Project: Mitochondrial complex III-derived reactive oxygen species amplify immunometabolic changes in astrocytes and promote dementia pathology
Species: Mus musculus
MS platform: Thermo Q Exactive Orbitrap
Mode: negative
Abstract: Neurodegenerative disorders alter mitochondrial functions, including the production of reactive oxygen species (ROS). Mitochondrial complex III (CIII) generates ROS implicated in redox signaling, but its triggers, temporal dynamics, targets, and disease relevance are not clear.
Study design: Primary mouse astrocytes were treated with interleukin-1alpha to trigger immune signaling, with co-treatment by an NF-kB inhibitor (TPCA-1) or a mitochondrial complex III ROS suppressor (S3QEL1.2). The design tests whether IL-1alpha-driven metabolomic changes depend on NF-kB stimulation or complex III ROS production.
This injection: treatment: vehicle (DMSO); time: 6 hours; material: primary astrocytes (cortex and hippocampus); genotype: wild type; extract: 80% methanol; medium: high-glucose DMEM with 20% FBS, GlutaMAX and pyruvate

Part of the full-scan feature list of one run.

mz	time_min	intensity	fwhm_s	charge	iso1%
760.515	1.92	7.8e4	20	1	48
786.529	1.92	6.9e4	21	-	-
319.264	1.92	6.6e4	20	-	-
717.526	1.92	6.1e4	13	-	-
363.209	1.92	4.7e4	8	-	-
295.093	1.92	4.0e4	9	-	-
334.283	1.92	3.9e4	13	-	-
132.030	1.92	3.7e4	28	-	-
433.217	1.94	2.3e5	19	1	31
341.269	1.94	1.8e5	15	-	-
274.124	1.94	1.1e5	18	-	-
768.550	1.94	9.7e4	19	-	-
789.549	1.94	9.5e4	23	-	-
247.044	1.94	7.4e4	11	-	-
291.233	1.94	7.1e4	12	-	-
297.280	1.94	6.2e4	13	-	-
266.119	1.94	6.1e4	12	-	-
700.528	1.94	6.1e4	26	-	-
279.127	1.94	5.6e4	9	-	-
317.250	1.94	5.2e4	14	-	-
329.269	1.94	3.4e4	11	-	-
301.217	1.96	3.6e5	15	1	28
761.581	1.96	3.4e5	24	1	52
858.521	1.96	8.0e4	17	-	-
547.261	1.96	6.7e4	13	-	-
351.220	1.96	5.8e4	17	-	-
744.551	1.96	5.6e4	12	-	-
747.565	1.96	4.1e4	13	-	-
239.067	1.96	3.8e4	13	-	-
153.868	1.96	3.6e4	62	-	-
297.243	1.98	4.0e5	17	1	22
277.217	1.98	3.2e5	14	1	22
307.145	1.98	2.1e5	11	1	21
259.111	1.98	1.8e5	12	2	27
281.124	1.98	6.3e4	22	-	-
131.071	1.98	4.0e4	6	-	-
299.222	1.98	3.7e4	10	-	-
726.544	1.98	3.5e4	6	-	-
399.220	1.98	3.1e4	11	-	-
211.134	2.00	2.2e5	12	-	-
447.134	2.00	1.4e5	16	-	-
281.143	2.00	1.2e5	10	-	-
223.134	2.00	7.4e4	13	-	-
339.209	2.00	6.3e4	11	-	-
142.026	2.00	5.5e4	16	-	-
337.236	2.00	5.4e4	11	-	-
411.239	2.00	5.1e4	13	-	-
294.065	2.00	4.7e4	8	-	-
221.155	2.00	4.0e4	18	-	-
447.215	2.00	3.3e4	7	-	-
789.611	2.02	1.1e5	30	1	56
356.280	2.02	8.2e4	15	-	-
372.275	2.02	7.6e4	14	-	-
293.212	2.02	6.6e4	13	-	-
763.559	2.02	5.8e4	18	-	-
275.202	2.02	3.8e4	6	-	-
249.186	2.04	2.8e5	13	1	16
195.139	2.04	1.6e5	16	-	-
319.228	2.04	1.0e5	13	-	-
353.049	2.04	8.2e4	17	-	-
311.223	2.04	7.8e4	17	-	-
528.272	2.04	6.1e4	18	-	-
255.124	2.04	4.9e4	18	-	-
247.170	2.04	4.3e4	16	-	-
299.259	2.06	2.1e5	17	1	23
339.181	2.06	1.3e5	14	-	-
235.170	2.06	7.2e4	11	-	-
295.069	2.06	6.3e4	8	-	-
582.342	2.06	3.5e4	23	-	-
484.364	2.06	3.1e4	10	-	-
269.212	2.08	3.4e5	13	1	17
225.186	2.08	1.9e5	13	-	-
277.181	2.08	1.6e5	13	1	23
277.144	2.08	1.4e5	12	-	-
295.227	2.08	1.2e5	13	-	-
141.019	2.08	8.5e4	21	-	-
375.158	2.08	6.5e4	13	-	-
225.062	2.08	5.0e4	18	-	-
202.029	2.08	3.9e4	12	-	-
219.175	2.08	3.8e4	25	-	-
173.025	2.10	1.5e5	8	-	-
236.096	2.10	8.5e4	7	-	-
234.045	2.10	6.9e4	6	-	-
215.038	2.10	4.9e4	8	-	-
255.197	2.10	4.7e4	13	-	-
113.061	2.10	4.2e4	55	-	-
628.361	2.10	3.8e4	17	-	-
139.040	2.10	3.5e4	145	-	-
325.165	2.10	3.3e4	8	-	-
630.377	2.10	3.2e4	18	-	-
125.044	2.10	3.1e4	12	-	-
492.346	2.12	7.5e4	23	-	-
603.350	2.12	5.2e4	18	-	-
296.044	2.12	4.6e4	7	-	-
351.127	2.12	4.2e4	6	-	-
223.170	2.12	3.8e4	8	-	-
192.066	2.12	3.6e4	6	-	-
151.026	2.12	3.0e4	132	-	-
157.025	2.12	2.8e4	10	-	-
313.238	2.14	8.1e4	19	-	-
217.181	2.14	5.3e4	11	-	-
299.201	2.14	5.2e4	15	-	-
243.160	2.14	5.1e4	11	-	-
526.294	2.14	4.5e4	18	-	-
149.047	2.14	4.5e4	67	-	-
604.361	2.14	3.6e4	17	-	-
239.165	2.14	3.2e4	12	-	-
241.181	2.16	1.2e5	11	-	-
269.139	2.16	9.2e4	13	-	-
155.027	2.16	8.7e4	11	-	-
270.207	2.16	6.7e4	9	-	-
309.171	2.16	6.0e4	15	-	-
283.191	2.16	5.6e4	15	-	-
241.108	2.16	3.2e4	12	-	-
271.228	2.18	2.8e5	24	1	17
259.137	2.18	1.4e5	11	-	-
602.346	2.18	1.2e5	20	-	-
197.155	2.18	7.3e4	13	-	-
365.139	2.18	3.7e4	15	-	-
568.361	2.18	3.3e4	14	-	-
329.152	2.18	3.2e4	5	-	-
342.228	2.18	3.0e4	9	-	-
153.056	2.18	2.9e4	63	-	-
580.362	2.20	3.0e5	23	1	32
482.294	2.20	1.4e5	18	1	31
341.160	2.20	4.5e4	12	-	-
538.351	2.20	4.4e4	17	-	-
179.046	2.20	3.8e4	22	-	-
185.154	2.22	3.7e5	12	1	11
582.377	2.22	2.1e5	23	1	30
244.137	2.22	6.3e4	11	-	-
528.309	2.22	4.3e4	20	-	-
540.330	2.22	4.2e4	22	-	-
215.033	2.22	3.7e4	61	-	-
193.090	2.22	3.3e4	5	-	-
168.066	2.22	3.2e4	20	-	-
460.289	2.22	3.2e4	24	-	-
134.025	2.22	3.0e4	295	-	-
171.041	2.22	2.9e4	162	-	-
215.165	2.24	7.7e4	17	-	-
556.324	2.24	7.5e4	21	-	-
464.314	2.24	6.9e4	25	-	-
315.254	2.24	6.7e4	29	-	-
578.346	2.24	4.3e4	18	-	-
249.149	2.24	4.2e4	15	-	-
193.123	2.24	3.5e4	5	-	-
524.278	2.26	7.7e4	20	-	-
462.299	2.26	7.3e4	25	-	-
401.087	2.26	5.7e4	11	-	-
227.165	2.26	5.2e4	12	-	-
91.030	2.26	3.2e4	118	-	-
183.139	2.26	2.8e4	19	-	-
230.997	2.28	2.5e5	11	-	-
500.278	2.28	1.4e5	24	1	32
480.309	2.28	6.4e4	25	-	-
367.064	2.30	2.2e5	11	1	23
156.912	2.30	1.9e5	5	-	-
478.293	2.30	1.1e5	21	-	-
158.910	2.30	9.2e4	6	-	-
112.922	2.30	5.4e4	15	-	-
165.030	2.30	4.9e4	28	-	-
530.301	2.30	4.1e4	16	-	-
566.346	2.30	2.8e4	10	-	-
162.056	2.30	2.7e4	145	-	-
239.092	2.32	3.8e4	10	-	-
215.129	2.32	3.1e4	9	-	-
552.330	2.34	1.3e5	22	1	30
436.283	2.34	9.1e4	22	-	-
253.144	2.34	7.3e4	14	-	-
285.207	2.34	6.5e4	17	-	-
213.149	2.36	2.1e5	16	1	14
169.123	2.36	6.5e4	14	-	-
526.315	2.36	5.0e4	20	-	-
170.021	2.36	2.9e4	156	-	-
243.196	2.39	5.1e4	15	-	-
236.078	2.39	3.2e4	8	-	-
293.645	2.43	5.6e4	19	-	-
249.032	2.43	4.7e4	8	-	-
101.036	2.43	3.3e4	219	-	-
141.056	2.43	3.1e4	197	-	-
452.278	2.45	6.2e4	24	-	-
144.045	2.45	5.8e4	13	-	-
150.056	2.45	4.1e4	15	-	-
202.029	2.45	4.0e4	11	-	-
187.010	2.45	3.8e4	25	-	-
187.134	2.47	6.1e4	15	-	-
254.030	2.47	6.0e4	10	-	-
483.169	2.47	5.4e4	14	-	-
270.025	2.49	8.0e4	10	-	-
270.117	2.49	6.5e4	14	-	-
132.057	2.51	1.7e5	5	-	-
148.052	2.51	9.0e4	6	-	-
136.051	2.51	8.1e4	8	-	-
150.067	2.51	7.9e4	5	-	-
138.067	2.51	6.2e4	6	-	-
118.041	2.51	5.4e4	9	-	-
186.078	2.51	4.1e4	8	-	-
198.077	2.51	3.5e4	28	-	-
132.868	2.51	3.5e4	175	-	-
81.046	2.51	3.1e4	232	-	-
160.061	2.51	3.1e4	30	-	-
220.101	2.51	3.0e4	8	-	-
199.134	2.55	6.0e4	21	-	-
155.108	2.55	5.6e4	15	-	-
351.217	2.55	4.8e4	14	-	-
229.181	2.55	3.3e4	13	-	-
150.002	2.57	3.8e4	58	-	-
201.113	2.60	9.8e4	10	-	-
248.080	2.60	6.2e4	23	2	28
329.190	2.60	4.8e4	14	-	-
297.134	2.60	3.1e4	14	-	-
277.017	2.62	4.0e4	11	-	-
177.092	2.64	5.6e4	13	-	-
522.283	2.64	3.4e4	27	-	-
619.288	2.64	3.0e4	26	-	-
215.165	2.66	1.2e5	14	-	-
183.004	2.66	4.6e4	11	-	-
171.831	2.68	2.8e4	101	-	-
173.118	2.70	6.1e4	14	-	-
167.836	2.70	5.0e4	154	-	-
227.129	2.70	2.8e4	42	-	-
211.097	2.72	1.7e5	13	1	15
239.032	2.77	3.2e4	9	-	-
121.041	2.77	3.1e4	12	-	-
157.025	2.77	3.1e4	266	-	-
221.118	2.79	3.3e4	12	-	-
351.033	2.81	1.2e5	10	1	20
226.018	2.81	7.0e4	8	-	-
281.059	2.83	9.0e4	13	2	27
168.103	2.85	7.0e4	8	-	-
141.092	2.85	5.3e4	26	-	-
185.118	2.87	8.4e4	24	-	-
201.149	2.89	1.2e5	6	-	-
278.153	2.89	5.2e4	5	-	-
301.157	2.89	5.0e4	13	-	-
171.102	2.92	2.1e5	23	1	8
188.038	2.92	2.0e5	5	-	-
183.102	2.92	1.9e5	6	-	-
159.102	2.92	1.8e5	5	-	-
245.139	2.92	6.9e4	5	-	-
213.113	2.92	4.5e4	6	-	-
203.002	2.92	3.6e4	18	-	-
229.144	2.92	3.5e4	8	-	-
185.028	2.92	3.2e4	8	-	-
197.082	2.92	3.2e4	10	-	-
241.072	2.92	3.0e4	22	-	-
335.223	2.92	3.0e4	6	-	-
448.306	2.94	3.9e5	10	1	31
237.124	2.94	1.9e5	99	1	14
122.072	2.94	1.3e5	15	-	-
145.087	2.94	8.8e4	6	-	-
272.124	2.94	4.3e4	14	-	-
121.041	2.94	3.0e4	10	-	-
228.160	2.96	7.3e4	8	-	-
107.036	2.96	3.0e4	23	-	-
199.007	2.98	4.5e4	174	-	-
514.284	3.00	3.8e4	24	-	-
112.980	3.02	5.8e4	11	-	-
112.979	3.02	2.9e4	22	-	-
117.004	3.05	4.9e4	168	-	-
121.040	3.05	3.3e4	10	-	-
112.981	3.07	1.1e5	8	-	-
211.010	3.07	1.1e5	15	-	-
113.017	3.09	4.0e4	8	-	-
169.834	3.11	5.2e4	148	-	-
239.997	3.11	3.8e4	14	-	-
172.991	3.13	2.6e5	16	1	8
100.985	3.13	5.2e4	229	-	-
184.938	3.13	3.0e4	61	-	-
194.988	3.15	1.3e5	20	-	-
172.941	3.15	3.3e4	15	-	-
197.963	3.17	1.7e5	15	-	-
226.978	3.17	1.6e5	15	-	-
170.944	3.17	1.1e5	15	-	-
248.960	3.17	7.2e4	11	-	-
152.978	3.17	4.3e4	16	-	-
103.976	3.17	3.0e4	16	-	-
182.046	3.19	1.9e5	25	-	-
164.043	3.19	3.8e4	31	-	-
112.992	3.19	3.7e4	22	-	-
101.981	3.21	4.0e4	27	-	-
165.979	3.28	6.4e4	18	-	-
163.040	3.30	3.2e5	34	-	-
222.937	3.34	3.5e4	103	-	-
120.901	3.36	3.0e4	19	-	-
121.041	3.38	6.3e4	18	-	-
160.897	3.38	4.2e4	18	-	-
162.894	3.38	3.9e4	19	-	-
118.904	3.40	9.6e4	18	-	-
116.907	3.40	9.3e4	18	-	-
182.988	3.40	4.5e4	179	-	-
160.907	3.45	2.8e4	50	-	-
121.041	3.49	5.7e4	10	-	-
115.076	3.51	2.8e5	63	-	-
114.936	3.53	3.5e4	9	-	-
107.036	3.53	2.9e4	18	-	-
304.078	3.55	3.9e4	26	-	-
277.059	3.60	1.6e5	26	-	-
241.083	3.62	1.2e5	26	1	12
301.104	3.62	6.4e4	25	-	-
279.056	3.62	5.6e4	25	-	-
149.061	3.68	7.4e4	36	-	-
165.078	3.68	4.5e4	23	-	-
121.041	3.71	3.9e4	8	-	-
105.019	3.73	6.1e4	10	-	-
204.970	3.75	5.5e4	193	-	-
188.986	3.79	1.2e5	16	-	-
156.965	3.81	3.0e4	121	-	-
105.019	3.86	5.6e4	7	-	-
94.925	3.88	5.5e4	117	-	-
214.145	3.90	3.6e4	38	-	-
119.947	3.99	2.3e5	189	-	-
159.066	3.99	1.6e5	21	-	-
236.093	3.99	6.5e4	31	-	-
92.928	4.01	7.6e4	180	-	-
105.019	4.01	6.0e4	26	-	-
281.124	4.01	3.1e4	52	-	-
173.118	4.06	4.4e4	56	-	-
146.966	4.10	3.7e5	184	-	-
121.944	4.12	8.5e4	183	-	-
131.071	4.14	1.1e5	30	-	-
204.043	4.14	7.0e4	18	-	-
114.936	4.14	4.4e4	37	-	-
206.082	4.16	2.4e5	29	1	12
202.108	4.16	1.2e5	31	-	-
150.056	4.19	8.0e4	26	-	-
147.012	4.21	1.3e5	21	1	16
165.055	4.27	1.1e5	32	-	-
159.015	4.32	1.1e5	210	-	-
217.108	4.32	7.7e4	25	-	-
101.061	4.38	2.1e5	39	-	-
169.087	4.38	8.4e4	26	-	-
105.019	4.38	6.5e4	6	-	-
438.026	4.42	5.0e4	17	-	-
729.087	4.42	4.2e4	13	1	47
391.005	4.42	4.0e4	19	-	-
371.059	4.44	2.3e5	23	1	25
411.007	4.44	1.3e5	19	1	21
447.078	4.44	5.4e4	17	-	-
114.936	4.44	3.8e4	17	-	-
432.989	4.44	3.7e4	18	-	-
352.041	4.44	3.4e4	18	-	-
88.264	4.44	3.2e4	17	-	-
375.030	4.47	1.9e5	21	1	21
435.052	4.47	1.1e5	21	1	24
457.034	4.47	8.3e4	21	1	25
495.060	4.49	7.0e4	21	-	-
353.026	4.49	5.2e4	19	-	-
372.156	4.49	5.1e4	70	-	-
168.836	4.51	4.2e4	124	-	-
116.043	4.51	3.7e4	25	-	-
414.235	4.51	3.2e4	30	-	-
517.042	4.55	5.4e4	22	-	-
168.999	4.55	3.4e4	42	-	-
287.088	4.57	6.4e4	19	-	-
290.063	4.57	5.4e4	18	-	-
263.044	4.60	2.2e5	17	1	10
227.067	4.60	1.5e5	18	1	12
183.066	4.60	4.1e4	13	-	-
105.019	4.62	6.5e4	14	-	-
201.016	4.64	2.8e4	116	-	-
241.018	4.70	5.9e4	173	-	-
172.830	4.73	3.1e4	97	-	-
132.057	4.77	1.3e5	5	-	-
107.036	4.77	1.2e5	5	-	-
121.052	4.77	9.0e4	7	-	-
136.051	4.77	7.5e4	7	-	-
163.062	4.77	7.4e4	9	-	-
148.052	4.77	7.1e4	7	-	-
150.067	4.77	6.1e4	7	-	-
175.062	4.77	4.8e4	17	-	-
135.068	4.77	3.8e4	21	-	-
147.068	4.77	3.7e4	11	-	-
189.078	4.77	3.3e4	16	-	-
162.067	4.77	3.0e4	13	-	-
200.094	4.77	2.8e4	17	-	-
186.078	4.77	2.8e4	33	-	-
192.067	4.79	4.0e5	17	-	-
200.129	4.79	4.9e4	16	-	-
158.082	4.81	1.9e5	21	1	9
193.070	4.86	3.5e4	20	-	-
323.021	4.88	4.5e4	134	-	-
281.010	4.90	3.3e4	147	-	-
464.301	4.90	3.0e4	28	-	-
105.019	4.92	6.1e4	13	-	-
128.018	4.97	4.5e4	22	-	-
220.065	4.97	4.3e4	17	-	-
159.102	4.97	3.6e4	34	-	-
246.981	5.08	5.7e4	233	-	-
105.019	5.12	6.3e4	21	-	-
188.093	5.14	7.6e4	16	-	-
149.028	5.16	3.3e4	13	-	-
259.016	5.16	3.0e4	87	-	-
511.288	5.19	3.3e4	26	-	-
156.912	5.25	2.3e5	7	-	-
158.910	5.25	1.2e5	7	-	-
249.063	5.25	1.1e5	17	1	11
112.922	5.25	5.6e4	7	-	-
160.907	5.25	3.2e4	35	-	-
260.054	5.27	6.0e4	14	-	-
